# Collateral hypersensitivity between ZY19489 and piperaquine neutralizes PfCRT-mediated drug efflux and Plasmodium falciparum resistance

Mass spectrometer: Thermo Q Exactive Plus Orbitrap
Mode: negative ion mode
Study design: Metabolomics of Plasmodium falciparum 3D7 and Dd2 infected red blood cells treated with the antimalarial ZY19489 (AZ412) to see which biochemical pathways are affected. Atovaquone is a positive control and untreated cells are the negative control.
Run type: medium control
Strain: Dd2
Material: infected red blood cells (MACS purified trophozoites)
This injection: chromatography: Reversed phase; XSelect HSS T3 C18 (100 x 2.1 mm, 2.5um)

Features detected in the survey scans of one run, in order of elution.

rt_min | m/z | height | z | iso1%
14.11 | 244.046 | 8.1e4 | - | -
14.12 | 223.003 | 3.2e5 | - | -
14.12 | 209.059 | 1.4e5 | - | -
14.12 | 250.122 | 9.4e4 | - | -
14.12 | 258.958 | 7.2e4 | - | -
14.13 | 724.831 | 3.9e5 | - | -
14.13 | 130.944 | 2.4e5 | - | -
14.13 | 889.804 | 1.1e5 | - | -
14.13 | 900.795 | 9.7e4 | - | -
14.13 | 350.871 | 7.6e4 | - | -
14.14 | 174.974 | 5.5e5 | - | -
14.14 | 174.940 | 4.9e5 | - | -
14.14 | 441.047 | 3.8e5 | 1 | 12
14.14 | 116.035 | 2.9e5 | - | -
14.14 | 174.981 | 2.9e5 | - | -
14.14 | 713.840 | 2.7e5 | - | -
14.14 | 147.030 | 2.7e5 | - | -
14.14 | 185.082 | 2.4e5 | 1 | 11
14.14 | 625.858 | 2.3e5 | - | -
14.14 | 210.041 | 1.8e5 | - | -
14.14 | 350.969 | 1.8e5 | - | -
14.14 | 350.875 | 1.6e5 | - | -
14.14 | 168.981 | 1.5e5 | - | -
14.14 | 213.007 | 1.5e5 | - | -
14.14 | 268.132 | 1.3e5 | - | -
14.14 | 180.981 | 1.3e5 | - | -
14.14 | 186.041 | 1.2e5 | - | -
14.14 | 264.137 | 1.1e5 | - | -
14.14 | 350.989 | 8.4e4 | - | -
14.15 | 755.761 | 1.5e5 | - | -
14.15 | 159.030 | 8.7e4 | - | -
14.15 | 268.013 | 8.3e4 | - | -
14.15 | 208.074 | 7.4e4 | - | -
14.16 | 790.831 | 4.8e5 | - | -
14.16 | 199.957 | 3.7e5 | - | -
14.16 | 801.822 | 1.6e5 | - | -
14.16 | 388.868 | 1.4e5 | - | -
14.16 | 213.972 | 1.1e5 | - | -
14.16 | 182.082 | 8.6e4 | - | -
14.16 | 651.411 | 8.3e4 | - | -
14.16 | 465.358 | 6.6e4 | - | -
14.17 | 534.870 | 6.5e5 | - | -
14.17 | 274.882 | 6.1e5 | - | -
14.17 | 403.832 | 6.0e5 | - | -
14.17 | 127.578 | 4.8e5 | - | -
14.17 | 214.969 | 4.6e5 | - | -
14.17 | 614.867 | 4.0e5 | 1 | 9
14.17 | 254.103 | 3.4e5 | 1 | 17
14.17 | 538.863 | 3.2e5 | - | -
14.17 | 739.394 | 2.1e5 | - | -
14.17 | 915.358 | 2.1e5 | - | -
14.17 | 202.949 | 1.7e5 | - | -
14.17 | 951.902 | 1.1e5 | - | -
14.17 | 703.351 | 1.0e5 | - | -
14.17 | 729.305 | 8.3e4 | - | -
14.17 | 181.025 | 7.3e4 | - | -
14.18 | 357.910 | 4.4e5 | - | -
14.18 | 626.846 | 2.8e5 | - | -
14.18 | 827.376 | 2.5e5 | 1 | 16
14.18 | 270.171 | 2.4e5 | - | -
14.18 | 450.882 | 2.4e5 | - | -
14.18 | 710.835 | 2.0e5 | - | -
14.18 | 714.828 | 1.7e5 | - | -
14.18 | 177.040 | 1.7e5 | - | -
14.18 | 533.874 | 1.5e5 | - | -
14.18 | 641.323 | 1.2e5 | - | -
14.18 | 966.795 | 1.2e5 | - | -
14.18 | 202.036 | 1.2e5 | - | -
14.18 | 280.132 | 8.0e4 | - | -
14.18 | 378.913 | 7.8e4 | - | -
14.18 | 638.826 | 7.5e4 | - | -
14.18 | 448.897 | 7.2e4 | - | -
14.19 | 579.796 | 2.8e5 | - | -
14.19 | 902.772 | 2.0e5 | - | -
14.19 | 152.986 | 1.8e5 | - | -
14.19 | 462.861 | 1.3e5 | - | -
14.19 | 564.832 | 1.1e5 | - | -
14.19 | 384.903 | 8.1e4 | - | -
14.19 | 679.995 | 8.0e4 | - | -
14.19 | 740.796 | 7.9e4 | - | -
14.19 | 565.319 | 7.7e4 | - | -
14.19 | 839.355 | 6.7e4 | - | -
14.20 | 174.940 | 4.8e5 | - | -
14.20 | 174.974 | 3.3e5 | - | -
14.20 | 350.910 | 2.9e5 | - | -
14.20 | 350.874 | 1.6e5 | - | -
14.20 | 802.811 | 1.3e5 | - | -
14.20 | 174.990 | 1.3e5 | - | -
14.20 | 553.340 | 1.2e5 | - | -
14.20 | 174.921 | 9.7e4 | - | -
14.20 | 858.854 | 7.5e4 | - | -
14.20 | 350.938 | 6.6e4 | - | -
14.21 | 174.981 | 2.3e5 | - | -
14.21 | 174.933 | 2.0e5 | - | -
14.21 | 174.627 | 1.1e5 | - | -
14.21 | 117.019 | 9.8e4 | - | -
14.21 | 174.926 | 9.8e4 | - | -
14.21 | 186.936 | 8.2e4 | - | -
14.21 | 477.338 | 7.7e4 | - | -
14.21 | 542.856 | 6.8e4 | - | -
14.22 | 220.046 | 5.4e5 | - | -
14.22 | 662.930 | 1.3e5 | - | -
14.22 | 209.013 | 9.7e4 | - | -
14.22 | 191.056 | 9.2e4 | - | -
14.22 | 174.943 | 7.4e4 | - | -
14.23 | 189.077 | 5.0e5 | 1 | 10
14.23 | 174.961 | 4.5e5 | - | -
14.23 | 264.952 | 2.8e5 | - | -
14.23 | 136.040 | 1.5e5 | - | -
14.23 | 189.040 | 1.1e5 | - | -
14.23 | 223.987 | 7.6e4 | - | -
14.24 | 174.932 | 1.5e5 | - | -
14.24 | 161.009 | 8.0e4 | - | -
14.25 | 132.995 | 1.1e5 | - | -
14.26 | 247.072 | 2.1e5 | 1 | 16
14.26 | 198.077 | 1.7e5 | - | -
14.26 | 174.981 | 1.0e5 | - | -
14.27 | 159.066 | 2.8e5 | - | -
14.27 | 288.910 | 1.7e5 | - | -
14.27 | 275.067 | 9.2e4 | - | -
14.28 | 270.135 | 6.8e4 | - | -
14.29 | 624.853 | 5.2e5 | - | -
14.29 | 136.077 | 1.9e5 | - | -
14.29 | 470.870 | 1.3e5 | - | -
14.29 | 134.991 | 9.8e4 | - | -
14.29 | 408.969 | 8.9e4 | - | -
14.29 | 646.834 | 8.5e4 | - | -
14.30 | 202.998 | 2.2e5 | - | -
14.30 | 472.846 | 1.1e5 | - | -
14.30 | 851.972 | 9.5e4 | - | -
14.30 | 568.838 | 9.5e4 | - | -
14.31 | 546.856 | 3.9e5 | - | -
14.31 | 676.008 | 2.5e5 | 1 | 13
14.31 | 202.002 | 1.6e5 | - | -
14.31 | 172.062 | 8.8e4 | - | -
14.31 | 368.102 | 6.6e4 | - | -
14.32 | 274.928 | 3.4e5 | - | -
14.32 | 501.800 | 8.0e4 | - | -
14.33 | 273.923 | 1.3e5 | - | -
14.33 | 177.002 | 1.2e5 | - | -
14.33 | 541.948 | 1.1e5 | - | -
14.33 | 773.975 | 1.0e5 | - | -
14.33 | 217.014 | 9.5e4 | - | -
14.33 | 847.065 | 8.0e4 | - | -
14.33 | 272.891 | 6.8e4 | - | -
14.34 | 198.919 | 1.3e5 | - | -
14.34 | 294.891 | 9.9e4 | - | -
14.34 | 422.047 | 6.8e4 | - | -
14.35 | 139.971 | 3.0e5 | - | -
14.35 | 468.859 | 2.8e5 | - | -
14.35 | 122.957 | 7.3e4 | - | -
14.36 | 176.917 | 5.8e5 | - | -
14.36 | 216.909 | 4.3e5 | - | -
14.36 | 184.974 | 2.5e5 | - | -
14.36 | 372.887 | 2.0e5 | - | -
14.36 | 142.963 | 2.0e5 | - | -
14.36 | 299.044 | 2.0e5 | - | -
14.36 | 825.131 | 1.4e5 | 1 | 22
14.36 | 769.068 | 1.2e5 | 1 | 20
14.36 | 314.877 | 1.1e5 | - | -
14.36 | 463.951 | 9.1e4 | - | -
14.36 | 154.983 | 8.2e4 | - | -
14.36 | 198.927 | 8.0e4 | - | -
14.36 | 820.223 | 7.8e4 | - | -
14.36 | 166.015 | 6.7e4 | - | -
14.36 | 490.841 | 6.6e4 | - | -
14.37 | 201.981 | 1.4e5 | - | -
14.37 | 157.992 | 9.2e4 | - | -
14.37 | 194.912 | 7.1e4 | - | -
14.37 | 671.100 | 6.6e4 | - | -
14.39 | 194.899 | 9.5e4 | - | -
14.40 | 194.907 | 1.4e5 | - | -
14.40 | 187.061 | 1.2e5 | - | -
14.40 | 183.978 | 1.1e5 | - | -
14.40 | 194.955 | 9.7e4 | - | -
14.40 | 178.963 | 9.3e4 | - | -
14.41 | 196.885 | 1.9e5 | - | -
14.41 | 392.874 | 1.7e5 | - | -
14.43 | 204.994 | 1.9e5 | - | -
14.43 | 203.997 | 1.5e5 | - | -
14.43 | 272.918 | 9.6e4 | - | -
14.43 | 280.910 | 6.9e4 | - | -
14.44 | 284.114 | 1.0e5 | - | -
14.46 | 177.040 | 1.8e5 | - | -
14.47 | 294.906 | 2.6e5 | - | -
14.47 | 131.994 | 2.1e5 | - | -
14.47 | 470.870 | 1.5e5 | - | -
14.47 | 116.983 | 6.6e4 | - | -
14.48 | 158.119 | 1.9e5 | - | -
14.48 | 702.850 | 1.3e5 | - | -
14.48 | 166.966 | 1.2e5 | - | -
14.48 | 209.059 | 9.2e4 | - | -
14.49 | 199.061 | 2.5e5 | 1 | 9
14.49 | 155.085 | 7.1e4 | - | -
14.49 | 194.997 | 6.6e4 | - | -
14.50 | 202.109 | 7.5e4 | - | -
14.51 | 174.961 | 1.6e5 | - | -
14.52 | 287.949 | 1.0e5 | - | -
14.52 | 213.113 | 7.4e4 | - | -
14.53 | 189.982 | 5.4e5 | 1 | 7
14.53 | 145.992 | 2.6e5 | - | -
14.53 | 235.072 | 1.6e5 | - | -
14.53 | 137.061 | 8.5e4 | - | -
14.54 | 131.071 | 2.8e5 | 1 | 8
14.54 | 260.150 | 1.8e5 | 1 | 16
14.54 | 548.867 | 1.4e5 | - | -
14.54 | 160.935 | 1.2e5 | - | -
14.54 | 129.092 | 7.7e4 | - | -
14.55 | 440.133 | 6.0e5 | 1 | 19
14.55 | 200.129 | 2.4e5 | 1 | 13
14.55 | 616.097 | 1.0e5 | - | -
14.55 | 240.124 | 9.4e4 | - | -
14.55 | 155.035 | 8.9e4 | - | -
14.55 | 534.871 | 8.9e4 | - | -
14.56 | 170.943 | 3.7e5 | - | -
14.56 | 203.056 | 2.4e5 | - | -
14.56 | 205.072 | 1.8e5 | - | -
14.56 | 219.563 | 1.1e5 | 2 | 29
14.56 | 174.973 | 9.3e4 | - | -
14.56 | 155.075 | 8.7e4 | - | -
14.57 | 153.056 | 1.8e5 | - | -
14.58 | 248.998 | 1.6e5 | - | -
14.59 | 189.077 | 5.8e5 | 1 | 9
14.59 | 196.939 | 5.4e5 | - | -
14.59 | 200.986 | 5.3e5 | 1 | 8
14.59 | 185.082 | 2.7e5 | 1 | 10
14.59 | 211.969 | 2.5e5 | - | -
14.59 | 156.067 | 1.3e5 | - | -
14.60 | 372.903 | 3.3e5 | - | -
14.60 | 112.004 | 1.8e5 | - | -
14.60 | 112.040 | 1.7e5 | - | -
14.60 | 190.036 | 9.6e4 | - | -
14.61 | 165.019 | 1.7e5 | - | -
14.61 | 127.077 | 9.6e4 | - | -
14.62 | 162.056 | 3.5e5 | - | -
14.62 | 158.009 | 3.3e5 | - | -
14.62 | 163.061 | 2.1e5 | - | -
14.62 | 188.035 | 2.0e5 | - | -
14.62 | 190.051 | 1.9e5 | - | -
14.62 | 183.989 | 1.4e5 | - | -
14.62 | 268.192 | 1.4e5 | 1 | 17
14.63 | 256.960 | 1.3e5 | - | -
14.63 | 174.940 | 9.4e4 | - | -
14.63 | 241.980 | 7.2e4 | - | -
14.64 | 211.098 | 3.5e5 | 1 | 11
14.64 | 153.016 | 2.9e5 | - | -
14.64 | 253.039 | 7.4e4 | - | -
14.64 | 168.981 | 7.0e4 | - | -
14.65 | 224.056 | 8.3e4 | - | -
14.66 | 281.122 | 7.6e4 | - | -
14.67 | 161.082 | 4.3e5 | 1 | 8
14.67 | 358.907 | 2.1e5 | - | -
14.67 | 179.015 | 7.4e4 | - | -
14.68 | 152.019 | 2.1e5 | - | -
14.68 | 214.969 | 9.7e4 | - | -
14.68 | 219.028 | 9.3e4 | - | -
14.68 | 195.027 | 8.9e4 | - | -
14.68 | 199.098 | 8.9e4 | - | -
14.68 | 185.046 | 8.2e4 | - | -
14.68 | 220.027 | 8.1e4 | - | -
14.69 | 218.031 | 1.0e5 | - | -
14.71 | 286.239 | 4.9e5 | 1 | 18
14.71 | 219.087 | 1.5e5 | - | -
14.71 | 196.026 | 9.0e4 | - | -
14.71 | 194.030 | 8.6e4 | - | -
14.71 | 197.022 | 8.6e4 | - | -
14.71 | 163.966 | 7.1e4 | - | -
14.71 | 183.066 | 7.0e4 | - | -
14.72 | 191.980 | 2.1e5 | - | -
14.72 | 262.038 | 7.2e4 | - | -
14.72 | 221.023 | 6.7e4 | - | -
14.73 | 115.076 | 2.8e5 | - | -
14.73 | 189.094 | 1.8e5 | - | -
14.73 | 154.948 | 1.4e5 | - | -
14.73 | 191.090 | 9.1e4 | - | -
14.73 | 244.119 | 8.4e4 | - | -
14.73 | 251.112 | 8.3e4 | - | -
14.74 | 186.041 | 1.2e5 | - | -
14.78 | 144.045 | 3.8e5 | - | -
14.78 | 199.061 | 2.9e5 | 1 | 10
14.78 | 287.234 | 8.2e4 | - | -
14.79 | 188.035 | 1.1e5 | - | -
14.80 | 287.077 | 1.3e5 | - | -
14.82 | 143.047 | 1.0e5 | - | -
14.83 | 356.034 | 3.3e5 | 1 | 9
14.83 | 288.901 | 2.5e5 | - | -
14.83 | 143.038 | 1.0e5 | - | -
14.83 | 143.022 | 9.8e4 | - | -
14.84 | 114.933 | 2.4e5 | - | -
14.84 | 296.136 | 1.5e5 | 1 | 13
14.84 | 226.882 | 1.0e5 | - | -
14.84 | 175.061 | 9.5e4 | - | -
14.84 | 428.091 | 7.9e4 | - | -
14.84 | 184.991 | 6.9e4 | - | -
14.84 | 259.166 | 6.5e4 | - | -
14.85 | 415.355 | 3.9e5 | 1 | 23
14.85 | 145.051 | 1.7e5 | - | -
14.85 | 401.339 | 1.2e5 | - | -
14.85 | 364.163 | 1.2e5 | 1 | 17
14.86 | 309.055 | 2.8e5 | 1 | 12
14.87 | 228.124 | 3.7e5 | 1 | 13
14.87 | 189.041 | 7.8e4 | - | -
14.88 | 158.082 | 4.4e5 | 1 | 8
14.88 | 272.114 | 4.2e5 | 1 | 12
14.89 | 391.310 | 8.4e4 | - | -
14.90 | 216.067 | 1.3e5 | - | -
14.90 | 167.108 | 8.0e4 | - | -
14.90 | 174.077 | 7.3e4 | - | -
14.90 | 412.162 | 7.1e4 | - | -
14.91 | 157.051 | 3.3e5 | 1 | 8
14.91 | 196.976 | 2.7e5 | - | -
14.91 | 182.989 | 1.1e5 | - | -
14.91 | 136.040 | 9.4e4 | - | -
14.91 | 169.048 | 8.6e4 | - | -
14.91 | 113.061 | 8.4e4 | - | -
14.91 | 246.135 | 8.3e4 | - | -
14.91 | 200.093 | 7.4e4 | - | -
14.92 | 196.062 | 8.9e4 | - | -
14.95 | 268.132 | 1.0e5 | - | -
14.95 | 284.114 | 7.5e4 | - | -
14.99 | 172.992 | 2.6e5 | - | -
14.99 | 159.056 | 1.1e5 | - | -
14.99 | 226.109 | 9.0e4 | - | -
14.99 | 300.182 | 8.3e4 | - | -
15.00 | 199.081 | 1.3e5 | - | -
15.03 | 208.134 | 5.2e5 | 1 | 13
15.03 | 127.001 | 8.7e4 | - | -
15.04 | 217.003 | 3.6e5 | 1 | 8
15.04 | 205.072 | 1.9e5 | - | -
15.04 | 219.087 | 1.6e5 | - | -
15.04 | 244.155 | 1.6e5 | - | -
15.04 | 219.992 | 1.5e5 | - | -
15.04 | 304.177 | 1.2e5 | - | -
15.04 | 249.015 | 7.9e4 | - | -
15.04 | 198.150 | 7.4e4 | - | -
15.05 | 280.132 | 9.4e4 | - | -
15.06 | 184.098 | 1.3e5 | - | -
15.06 | 243.171 | 9.9e4 | - | -
15.07 | 217.072 | 5.6e5 | 1 | 9
15.07 | 302.161 | 1.3e5 | - | -
15.07 | 160.935 | 8.4e4 | - | -
15.08 | 198.004 | 7.8e4 | - | -
15.09 | 270.135 | 2.4e5 | 1 | 14
15.11 | 355.261 | 3.0e5 | 1 | 21
15.11 | 256.156 | 7.4e4 | - | -
15.12 | 210.077 | 8.4e4 | - | -
15.16 | 218.031 | 2.0e5 | - | -
15.16 | 219.028 | 1.6e5 | - | -
15.16 | 220.027 | 1.6e5 | - | -
15.16 | 194.030 | 1.3e5 | - | -
15.16 | 261.042 | 1.0e5 | - | -
15.16 | 275.150 | 1.0e5 | - | -
15.16 | 239.034 | 8.5e4 | - | -
15.16 | 194.119 | 7.2e4 | - | -
15.16 | 133.009 | 7.2e4 | - | -
15.17 | 169.087 | 5.6e5 | 1 | 9
15.17 | 289.166 | 3.2e5 | - | -
15.17 | 197.022 | 1.3e5 | - | -
15.17 | 196.026 | 1.3e5 | - | -
15.17 | 151.023 | 9.8e4 | - | -
15.17 | 238.037 | 9.4e4 | - | -
15.17 | 214.072 | 8.5e4 | - | -
15.18 | 195.027 | 1.3e5 | - | -
15.18 | 179.015 | 9.6e4 | - | -
15.18 | 219.030 | 8.1e4 | - | -
15.18 | 196.098 | 8.1e4 | - | -
15.18 | 178.018 | 6.5e4 | - | -
15.19 | 262.038 | 1.5e5 | - | -
15.19 | 217.035 | 1.3e5 | - | -
15.19 | 263.035 | 9.9e4 | - | -
15.21 | 213.077 | 8.8e4 | - | -
15.22 | 221.023 | 1.2e5 | - | -
15.22 | 202.109 | 8.2e4 | - | -
15.22 | 131.014 | 7.4e4 | - | -
15.23 | 286.239 | 5.6e5 | 1 | 17
15.23 | 164.035 | 3.6e5 | 1 | 19
15.23 | 284.114 | 2.4e5 | 1 | 13
15.23 | 293.140 | 9.2e4 | - | -
15.24 | 129.056 | 3.3e5 | - | -
15.24 | 152.019 | 2.3e5 | - | -
15.24 | 138.020 | 8.3e4 | - | -
15.24 | 183.103 | 8.1e4 | - | -
15.25 | 187.061 | 2.1e5 | - | -
15.25 | 277.129 | 7.2e4 | - | -
15.26 | 182.009 | 1.1e5 | - | -
15.26 | 222.023 | 1.0e5 | - | -
15.26 | 245.120 | 8.1e4 | - | -
15.26 | 195.079 | 7.2e4 | - | -
15.27 | 327.199 | 6.6e5 | 1 | 17
15.27 | 247.117 | 4.1e5 | 1 | 10
15.27 | 326.202 | 1.6e5 | - | -
15.27 | 192.067 | 1.4e5 | - | -
15.27 | 225.999 | 1.2e5 | - | -
15.27 | 175.061 | 7.9e4 | - | -
15.27 | 392.266 | 7.7e4 | - | -
15.27 | 293.119 | 7.2e4 | - | -
15.29 | 388.271 | 6.2e5 | 1 | 23
15.29 | 273.113 | 5.9e5 | 1 | 8
15.29 | 265.127 | 5.8e5 | 1 | 9
15.29 | 319.213 | 5.7e5 | 1 | 15
